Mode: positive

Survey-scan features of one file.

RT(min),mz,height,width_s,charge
14.93,608.259,8.1e1,3,-
14.93,450.274,4.8e1,6,-
14.94,337.165,1.1e2,8,-
14.94,281.246,1.0e2,9,-
14.94,748.477,1.0e2,10,-
14.94,245.225,3.3e1,4,-
14.94,242.958,3.2e1,8,-
14.95,758.567,2.9e1,9,-
14.95,607.100,2.3e1,3,-
14.96,507.175,4.1e1,10,-
14.97,778.525,3.5e1,6,-
14.97,336.326,3.4e1,8,-
14.97,619.413,2.3e1,4,-
14.98,611.455,4.2e1,7,-
14.98,600.425,3.2e1,4,-
14.98,188.958,2.3e1,10,-
14.98,749.484,4.7e1,7,-
14.99,676.190,1.0e2,3,-
14.99,700.260,3.2e1,5,-
14.99,738.503,3.2e1,3,-
14.99,742.541,2.7e1,10,-
14.99,738.277,2.6e1,3,-
14.99,716.516,2.4e1,4,-
14.99,207.161,2.3e1,7,-
15.00,651.252,8.8e1,5,-
15.00,694.277,8.0e1,3,-
15.00,619.256,7.1e1,9,-
15.00,680.190,6.3e1,8,-
15.00,385.345,5.8e1,7,-
15.00,690.278,5.2e1,8,-
15.00,717.269,4.4e1,7,-
15.00,735.242,3.1e1,5,-
15.00,140.998,2.9e1,2,-
15.01,691.243,7.2e1,7,1
15.01,661.229,7.0e1,9,-
15.01,726.269,5.2e1,2,-
15.01,432.254,3.8e1,10,-
15.02,719.261,8.0e1,4,-
15.02,1257.524,7.8e1,6,1
15.02,701.251,6.3e1,8,-
15.02,721.263,5.9e1,8,1
15.02,1279.497,5.9e1,8,1
15.02,742.261,3.6e1,5,1
15.02,730.232,3.6e1,3,-
15.02,367.332,3.5e1,8,-
15.02,631.403,3.4e1,5,-
15.02,698.267,3.1e1,7,-
15.02,1091.513,2.8e1,5,-
15.02,758.256,2.5e1,5,-
15.03,699.257,6.8e1,9,-
15.03,1245.528,5.6e1,4,-
15.03,683.255,5.6e1,4,-
15.03,705.269,5.4e1,4,-
15.03,695.293,4.7e1,8,-
15.03,737.263,3.7e1,9,-
15.04,100.011,9.0e1,39,-
15.04,620.623,6.2e1,6,-
15.04,715.225,5.7e1,4,-
15.04,710.276,5.4e1,8,-
15.04,762.199,4.4e1,5,-
15.04,270.273,3.4e1,5,-
15.04,607.094,2.4e1,3,-
15.04,709.257,4.4e1,9,-
15.04,702.254,4.2e1,5,-
15.04,729.172,3.4e1,4,-
15.04,667.246,3.4e1,7,-
15.04,755.461,2.8e1,5,-
15.05,138.979,8.9e1,37,-
15.05,117.961,5.9e1,26,-
15.05,467.235,5.1e1,4,-
15.05,619.786,3.0e1,3,-
15.05,714.500,2.7e1,8,-
15.05,102.074,2.6e1,6,-
15.05,756.556,2.6e1,8,-
15.06,599.412,4.7e1,8,-
15.06,506.191,4.1e1,18,-
15.06,762.213,4.0e1,5,-
15.06,1091.498,3.1e1,2,-
15.07,676.181,9.4e1,4,-
15.07,719.250,6.5e1,3,1
15.07,657.264,5.4e1,6,-
15.07,727.161,3.3e1,3,-
15.07,570.503,3.1e1,7,-
15.07,1256.542,2.5e1,6,-
15.07,113.015,2.5e1,5,-
15.08,239.235,8.3e1,10,-
15.09,528.158,4.5e1,7,-
15.09,504.223,3.4e1,6,-
15.09,332.288,2.8e1,4,-
15.09,186.984,2.5e1,5,-
15.09,571.478,2.5e1,4,-
15.09,533.136,2.4e1,5,-
15.09,627.278,4.9e1,5,-
15.09,139.988,4.1e1,6,-
15.09,801.461,2.4e1,9,-
15.10,191.996,4.8e1,11,-
15.10,450.276,4.8e1,4,-
15.10,738.500,4.1e1,4,-
15.10,359.237,3.7e1,9,-
15.10,269.175,2.2e1,4,-
15.11,487.217,8.3e1,10,-
15.11,467.231,6.7e1,7,-
15.12,189.999,1.1e2,7,-
15.12,243.885,1.0e2,7,1
15.12,101.506,5.8e1,36,-
15.12,507.183,4.8e1,7,-
15.12,450.268,3.8e1,11,-
15.12,133.976,2.7e1,9,-
15.12,141.979,2.6e1,6,-
15.12,283.281,2.5e1,3,-
15.13,432.261,4.7e1,7,-
15.13,716.524,3.9e1,10,-
15.14,140.985,5.9e1,8,-
15.14,605.108,3.3e1,5,1
15.14,585.215,3.0e1,12,-
15.14,284.906,2.5e1,13,-
15.15,636.420,1.1e2,9,1
15.15,472.249,8.0e1,32,-
15.15,600.425,3.3e1,6,1
15.15,494.312,3.2e1,3,-
15.15,721.489,2.9e1,5,-
15.16,338.275,9.7e1,37,1
15.16,505.183,8.4e1,21,-
15.16,184.985,6.2e1,26,-
15.16,494.325,3.6e1,14,-
15.16,315.186,2.5e1,10,-
15.17,101.009,5.1e1,47,-
15.17,245.880,4.9e1,14,-
15.17,111.519,4.1e1,12,-
15.17,733.560,3.7e1,9,-
15.17,658.283,2.5e1,4,-
15.18,229.139,3.8e1,19,-
15.18,171.147,2.5e1,18,-
15.18,607.285,2.4e1,6,-
15.19,617.415,6.5e1,7,-
15.19,140.995,4.9e1,7,-
15.19,732.566,4.7e1,7,-
15.19,391.278,4.6e1,16,-
15.19,506.191,3.2e1,3,-
15.20,282.218,3.8e1,13,-
15.20,779.545,2.4e1,4,-
15.20,557.163,2.3e1,5,-
15.20,721.387,2.7e1,5,-
15.20,760.476,2.5e1,5,-
15.20,102.071,2.5e1,10,-
15.21,600.413,5.4e1,8,-
15.22,487.222,9.6e1,7,-
15.22,756.554,3.9e1,9,-
15.22,570.494,3.1e1,5,-
15.22,284.910,2.8e1,10,-
15.22,133.976,2.7e1,9,-
15.23,615.411,5.0e1,9,-
15.23,785.478,4.1e1,17,-
15.23,754.537,3.4e1,6,-
15.23,742.538,2.8e1,9,-
15.23,480.306,2.6e1,16,-
15.23,146.980,2.4e1,13,-
15.24,653.235,5.1e1,4,-
15.24,599.405,5.0e1,7,-
15.24,633.418,4.8e1,15,-
15.24,715.198,4.7e1,18,-
15.24,701.445,4.3e1,4,-
15.24,631.386,3.5e1,8,-
15.24,609.418,3.1e1,9,-
15.24,684.201,3.0e1,6,-
15.24,656.280,2.4e1,5,-
15.25,243.883,9.0e1,29,-
15.25,590.480,8.7e1,12,-
15.25,600.423,5.0e1,4,-
15.25,605.231,4.5e1,4,-
15.25,617.419,4.5e1,7,-
15.25,758.555,4.4e1,5,-
15.25,139.987,3.9e1,13,-
15.25,404.217,3.6e1,7,-
15.25,783.457,3.6e1,4,-
15.25,734.476,3.5e1,4,-
15.25,691.274,2.9e1,8,-
15.25,223.988,2.9e1,23,-
15.25,112.516,2.4e1,15,-
15.25,272.118,2.3e1,7,-
15.26,639.264,3.6e1,5,-
15.26,706.417,3.5e1,9,-
15.26,265.252,3.3e1,7,-
15.26,626.255,2.9e1,3,-
15.26,506.179,2.4e1,4,-
15.26,615.251,2.3e1,5,-
15.26,357.296,8.9e1,5,-
15.26,339.286,7.0e1,4,-
15.26,665.391,3.8e1,3,-
15.26,381.237,2.8e1,5,-
15.26,581.407,2.3e1,3,-
15.27,487.217,9.2e1,9,-
15.27,625.260,7.2e1,6,-
15.27,657.261,6.5e1,4,-
15.27,450.268,4.4e1,12,-
15.27,707.442,3.0e1,5,-
15.28,229.138,4.7e1,6,-
15.28,383.253,2.5e1,9,-
15.29,571.466,5.6e1,8,-
15.29,507.181,3.7e1,10,-
